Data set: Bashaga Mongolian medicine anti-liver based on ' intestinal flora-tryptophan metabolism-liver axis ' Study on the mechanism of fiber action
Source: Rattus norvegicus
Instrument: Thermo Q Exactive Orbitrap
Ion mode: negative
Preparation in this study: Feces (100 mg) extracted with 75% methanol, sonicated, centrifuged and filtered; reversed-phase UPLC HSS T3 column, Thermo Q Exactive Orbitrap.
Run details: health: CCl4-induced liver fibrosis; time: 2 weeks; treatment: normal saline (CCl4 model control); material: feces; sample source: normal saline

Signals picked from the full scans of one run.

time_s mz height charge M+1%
331 134.0348 3.4e4 - -
331 568.2496 3.3e4 - -
331 224.9209 3.2e4 - -
331 175.9586 1.6e4 - -
331 166.0217 1.6e4 - -
333 327.2177 1.1e5 1 12
333 552.1082 1.0e5 - -
333 578.1815 5.9e4 - -
333 379.2156 4.6e4 - -
333 583.1982 1.8e4 - -
335 449.3273 2.5e5 1 32
335 208.9358 7.6e4 - -
335 405.1948 7.1e4 - -
335 529.2839 3.7e4 - -
335 475.3432 3.2e4 - -
335 125.0344 2.3e4 - -
335 132.0555 2.3e4 - -
335 316.8143 2.1e4 - -
337 387.2539 1.0e5 - -
337 361.2053 8.7e4 - -
337 462.2687 6.1e4 - -
337 381.2262 4.9e4 - -
337 567.2978 4.7e4 - -
337 513.3430 4.7e4 - -
337 386.2911 3.8e4 - -
337 401.2001 3.3e4 - -
337 481.3167 2.8e4 - -
337 498.3518 2.5e4 - -
337 206.0452 2.4e4 - -
337 383.9568 2.2e4 - -
337 246.8949 1.9e4 - -
337 501.2860 1.7e4 - -
337 425.2004 1.6e4 - -
340 465.2971 2.8e5 1 27
340 539.3047 1.2e5 1 24
340 419.2918 1.2e5 1 35
340 363.2542 1.2e5 - -
340 549.2890 1.1e5 - -
340 455.2677 7.9e4 - -
340 643.3227 6.1e4 - -
340 207.1384 5.5e4 - -
340 325.1658 5.5e4 - -
340 120.8975 5.1e4 - -
340 377.1997 3.9e4 - -
340 463.2709 3.5e4 - -
340 281.1758 2.0e4 - -
340 523.2735 2.0e4 - -
340 489.2857 1.8e4 - -
340 477.2853 1.7e4 - -
340 217.8773 1.5e4 - -
340 242.8873 1.5e4 - -
342 437.2909 3.0e5 1 30
342 393.2918 8.0e4 - -
342 537.2148 4.3e4 - -
342 383.2420 4.0e4 - -
342 220.8340 2.8e4 - -
342 509.2576 1.8e4 - -
342 115.0387 1.0e4 - -
344 470.0121 1.3e5 - -
344 423.1877 1.1e5 - -
344 472.0089 1.0e5 - -
344 495.2787 8.7e4 1 29
344 372.1663 7.0e4 - -
344 127.8690 5.3e4 - -
344 551.2686 4.3e4 - -
344 363.8758 2.7e4 - -
344 270.7785 2.6e4 - -
344 149.0234 2.6e4 - -
344 287.1141 2.0e4 - -
344 232.9315 2.0e4 - -
346 487.1739 1.3e5 - -
346 497.3486 7.6e4 - -
346 722.4050 4.8e4 - -
346 116.0241 2.5e4 - -
346 698.9102 1.7e4 - -
346 182.9185 1.6e4 - -
346 205.9146 1.5e4 - -
346 162.8924 1.3e4 - -
348 536.3228 3.5e5 1 29
348 598.1919 1.5e5 - -
348 459.2733 1.1e5 - -
348 491.2102 9.4e4 1 38
348 117.0180 3.6e4 - -
348 743.3337 3.6e4 - -
348 534.1920 3.5e4 - -
348 427.2619 3.4e4 - -
348 451.2160 3.4e4 - -
348 107.0350 2.3e4 - -
350 693.4215 1.5e5 - -
350 509.2241 1.5e5 - -
350 524.1716 1.5e5 - -
350 417.2282 1.4e5 1 37
350 287.2228 1.3e5 - -
350 551.3044 7.8e4 1 32
350 483.3111 6.2e4 - -
350 537.2893 5.7e4 - -
350 351.1846 4.1e4 - -
350 407.2106 3.6e4 - -
350 555.3305 3.0e4 - -
350 327.8574 2.7e4 - -
350 357.2285 2.6e4 - -
350 138.0185 2.6e4 - -
350 144.0444 2.1e4 - -
350 499.3262 1.1e4 - -
353 509.2884 1.3e5 1 28
353 501.3228 7.5e4 - -
353 211.1333 7.5e4 - -
353 463.3068 7.1e4 1 25
353 543.3357 5.5e4 - -
353 281.1324 5.0e4 - -
353 288.1219 4.1e4 - -
353 511.2736 4.1e4 - -
353 480.2239 3.9e4 - -
353 405.2303 3.8e4 - -
353 390.2731 3.6e4 - -
353 158.8457 2.7e4 - -
353 637.4309 2.6e4 - -
353 169.8865 1.9e4 - -
353 390.8704 1.7e4 - -
353 140.0341 9.2e3 - -
355 389.2004 2.1e5 - -
355 471.3445 6.8e4 - -
355 509.3113 4.2e4 - -
355 340.2030 3.9e4 - -
355 423.2753 3.7e4 - -
355 122.0346 3.6e4 - -
355 159.8590 3.2e4 - -
355 455.3166 3.1e4 - -
355 341.2331 3.0e4 - -
355 467.3011 2.8e4 - -
355 187.0967 2.5e4 - -
355 409.2358 2.5e4 - -
355 151.0390 2.4e4 - -
357 507.3325 2.0e5 1 30
357 461.3275 1.1e5 1 36
357 112.9980 6.0e4 - -
357 535.1998 4.6e4 - -
357 182.8958 3.6e4 - -
357 521.3480 3.4e4 - -
357 368.2806 2.9e4 - -
357 211.9460 2.5e4 - -
357 194.9237 1.8e4 - -
357 479.3740 1.8e4 - -
359 436.2469 9.9e4 - -
359 343.2850 5.9e4 - -
359 489.3225 5.1e4 - -
359 311.1687 3.7e4 - -
359 100.9521 3.1e4 - -
359 212.9871 2.0e4 - -
361 580.3279 3.3e5 1 37
361 407.3278 3.2e5 1 24
361 469.2957 9.2e4 - -
361 474.2626 7.4e4 - -
361 643.3230 4.5e4 - -
361 659.3181 4.1e4 - -
361 197.9095 3.8e4 - -
361 265.2171 3.8e4 - -
361 197.8169 3.7e4 - -
361 159.8858 3.5e4 - -
361 279.8610 3.4e4 - -
361 239.7602 3.1e4 - -
361 527.3041 3.1e4 - -
361 353.2333 2.1e4 - -
363 523.3095 9.5e4 - -
363 249.1131 6.1e4 - -
363 283.1916 5.6e4 - -
363 421.1901 3.2e4 - -
363 655.4412 1.6e4 - -
363 112.0027 1.0e4 - -
366 305.1758 1.5e5 - -
366 639.4476 5.6e4 - -
366 457.2961 5.4e4 - -
366 408.7885 4.7e4 - -
366 381.2263 3.4e4 - -
366 466.8165 2.6e4 - -
368 387.2542 1.3e5 - -
368 531.3324 1.2e5 - -
368 496.3028 1.1e5 - -
368 433.2595 1.1e5 - -
368 475.3433 9.1e4 1 35
368 553.3168 8.7e4 - -
368 631.2573 7.8e4 - -
368 445.2961 7.3e4 - -
368 939.4955 5.7e4 1 44
368 405.2312 5.6e4 - -
368 537.3433 4.7e4 - -
368 275.9060 4.2e4 - -
368 287.7986 2.7e4 - -
368 113.9250 2.6e4 - -
368 337.8764 2.6e4 - -
368 231.9431 2.5e4 - -
368 242.9432 2.4e4 - -
368 525.2877 2.2e4 - -
368 537.3791 1.4e4 - -
370 209.9484 1.4e5 - -
370 377.2098 1.0e5 - -
370 388.3069 1.0e5 - -
370 554.7187 7.6e4 - -
370 341.8361 4.6e4 - -
370 469.3166 2.0e4 - -
370 447.2749 1.9e4 - -
370 411.8804 1.6e4 - -
370 571.7099 1.6e4 - -
372 459.3119 1.1e5 1 26
372 433.3322 8.7e4 - -
372 503.3379 6.7e4 - -
372 405.1949 4.2e4 - -
372 621.4001 3.8e4 - -
372 448.3152 3.2e4 - -
372 501.2887 3.1e4 - -
372 369.8430 2.0e4 - -
372 315.8250 1.9e4 - -
374 455.3166 1.7e5 - -
374 331.1914 3.9e4 - -
374 533.2575 3.5e4 - -
374 513.2883 2.7e4 - -
374 325.2019 2.1e4 - -
374 228.8206 2.1e4 - -
376 484.3029 1.7e5 - -
376 455.2472 1.2e5 1 30
376 467.2472 9.5e4 - -
376 467.3133 5.6e4 - -
376 337.1685 3.2e4 - -
376 541.3196 2.7e4 - -
376 451.3059 2.4e4 - -
379 603.2621 1.3e5 1 41
379 389.2003 8.0e4 - -
379 477.3582 7.8e4 - -
379 403.2486 7.5e4 - -
379 345.2103 5.8e4 - -
379 620.2509 2.7e4 - -
379 223.9113 8.7e3 - -
381 525.3199 2.4e5 1 32
381 266.1033 1.3e5 - -
381 537.3252 1.1e5 - -
381 618.1734 1.1e5 - -
381 538.3138 1.0e5 - -
381 507.3325 9.9e4 1 43
381 191.1070 7.2e4 - -
381 495.2785 4.6e4 - -
381 518.2496 4.1e4 - -
381 197.7998 4.1e4 - -
381 129.0181 3.1e4 - -
381 640.4504 2.5e4 - -
381 118.0285 1.4e4 - -
381 289.7955 1.3e4 - -
381 241.7933 1.2e4 - -
383 759.4318 1.6e5 - -
383 505.3536 1.6e5 - -
383 622.1864 7.3e4 - -
383 620.1913 6.8e4 - -
383 584.2129 5.6e4 - -
383 391.2857 5.6e4 - -
383 449.2905 5.5e4 - -
383 411.1476 3.9e4 - -
383 325.1658 3.1e4 - -
383 209.9183 2.4e4 - -
383 343.8199 2.2e4 - -
383 494.7898 2.0e4 - -
383 295.8317 2.0e4 - -
383 127.0025 1.2e4 - -
385 103.9189 2.6e5 - -
385 641.4630 2.3e5 1 35
385 149.9120 2.3e5 - -
385 497.2941 1.4e5 1 35
385 193.9100 1.3e5 - -
385 249.8486 9.5e4 - -
385 297.7330 6.9e4 - -
385 196.9059 5.3e4 - -
385 209.8332 5.0e4 - -
385 550.1872 4.6e4 - -
385 161.8488 4.6e4 - -
385 951.5830 4.5e4 - -
385 551.3044 4.1e4 - -
385 539.3586 4.0e4 - -
385 163.8459 3.8e4 - -
385 299.8242 3.3e4 - -
385 218.8679 2.7e4 - -
385 383.9568 2.6e4 - -
385 233.9302 2.6e4 - -
385 246.8638 2.5e4 - -
385 246.8949 2.4e4 - -
385 279.8483 2.3e4 - -
385 463.3063 2.2e4 - -
385 250.8580 2.0e4 - -
385 157.9302 1.9e4 - -
385 185.9253 1.8e4 - -
387 239.9033 2.8e5 - -
387 445.2960 5.7e4 - -
387 251.8458 5.3e4 - -
387 217.8651 4.3e4 - -
387 188.9120 4.2e4 - -
387 608.2172 4.1e4 - -
387 145.9406 3.5e4 - -
387 173.9253 3.2e4 - -
387 316.8145 3.1e4 - -
387 467.3376 3.0e4 - -
387 242.8870 3.0e4 - -
387 241.8858 2.9e4 - -
387 556.3489 2.9e4 - -
387 184.9015 2.7e4 - -
387 170.8699 2.1e4 - -
387 591.2280 2.1e4 - -
387 129.9352 2.1e4 - -
387 484.7897 1.9e4 - -
387 188.9412 1.8e4 - -
389 877.5321 2.6e5 - -
389 523.2400 2.6e5 1 21
389 391.2158 1.1e5 - -
389 581.1691 8.7e4 - -
389 555.1768 6.9e4 - -
389 606.1746 6.6e4 - -
389 496.2213 5.3e4 - -
389 536.1921 3.8e4 - -
389 296.8511 3.2e4 - -
389 259.8774 2.6e4 - -
389 218.9228 2.5e4 - -
389 285.9517 1.5e4 - -
389 375.8442 1.4e4 - -
389 535.3279 1.1e4 - -
392 500.2782 1.7e5 - -
392 473.3634 1.6e5 - -
392 537.2890 1.3e5 1 28
392 493.3534 1.1e5 1 31
392 216.0126 9.8e4 - -
392 950.5808 9.5e4 - -
392 467.2777 9.3e4 1 30
392 498.7838 7.8e4 - -
392 249.1494 6.9e4 - -
392 684.1172 6.7e4 - -
392 371.1893 6.3e4 - -
392 241.2163 6.3e4 - -
392 587.3219 6.2e4 - -
392 278.8531 6.1e4 - -
392 215.8680 5.9e4 - -
392 120.8976 4.7e4 - -
392 487.3063 4.6e4 - -
392 346.2020 4.5e4 - -
392 517.3166 3.9e4 - -
392 234.8554 3.9e4 - -
392 623.1647 3.6e4 - -
392 466.8161 3.4e4 - -
392 395.7806 3.0e4 - -
392 126.8797 2.7e4 - -
392 493.2623 1.7e4 - -
394 307.8559 3.8e5 - -
394 324.8460 3.3e5 - -
394 186.8968 3.3e5 - -
394 308.8640 2.1e5 - -
394 279.2329 1.7e5 - -
394 212.8840 1.7e5 - -
394 262.8581 1.4e5 - -
394 578.3267 1.2e5 - -
394 342.8439 1.1e5 - -
394 297.8270 1.1e5 - -
394 178.9150 1.1e5 - -
394 314.8174 9.4e4 - -
394 334.8634 8.8e4 - -
394 325.8540 8.7e4 - -
394 554.7185 8.4e4 - -
394 424.7835 8.2e4 - -
394 482.7892 7.9e4 - -
394 258.9157 7.3e4 - -
394 370.8389 6.6e4 - -
394 187.9280 5.8e4 - -
394 305.8605 5.7e4 - -
394 408.7885 5.4e4 - -
394 166.8907 5.2e4 - -
394 492.7707 4.6e4 - -
394 425.2905 4.6e4 - -
394 316.2575 4.2e4 - -
394 549.3436 4.2e4 - -
394 279.8609 3.9e4 - -
394 476.7755 3.6e4 - -
394 192.9320 3.6e4 - -
394 292.8689 3.4e4 - -
394 315.8249 3.0e4 - -
394 138.9057 2.9e4 - -
394 453.7866 2.8e4 - -
394 172.8669 2.8e4 - -
394 396.7881 2.8e4 - -
394 480.7939 2.5e4 - -
394 247.8984 1.1e4 - -
396 335.2228 2.3e5 - -
396 515.3044 1.6e5 - -
396 453.3010 1.5e5 - -
396 415.2702 1.3e5 - -
396 723.3807 6.4e4 - -
396 306.8683 5.3e4 - -
396 222.9130 5.2e4 - -
396 636.2019 4.8e4 - -
396 634.2045 4.7e4 - -
396 280.8687 4.7e4 - -
396 420.8408 3.9e4 - -
396 571.7084 2.1e4 - -
398 479.3013 2.8e5 - -
398 588.3304 1.5e5 - -
398 309.2071 1.3e5 - -
398 433.2960 1.1e5 - -
398 489.3583 3.4e4 - -
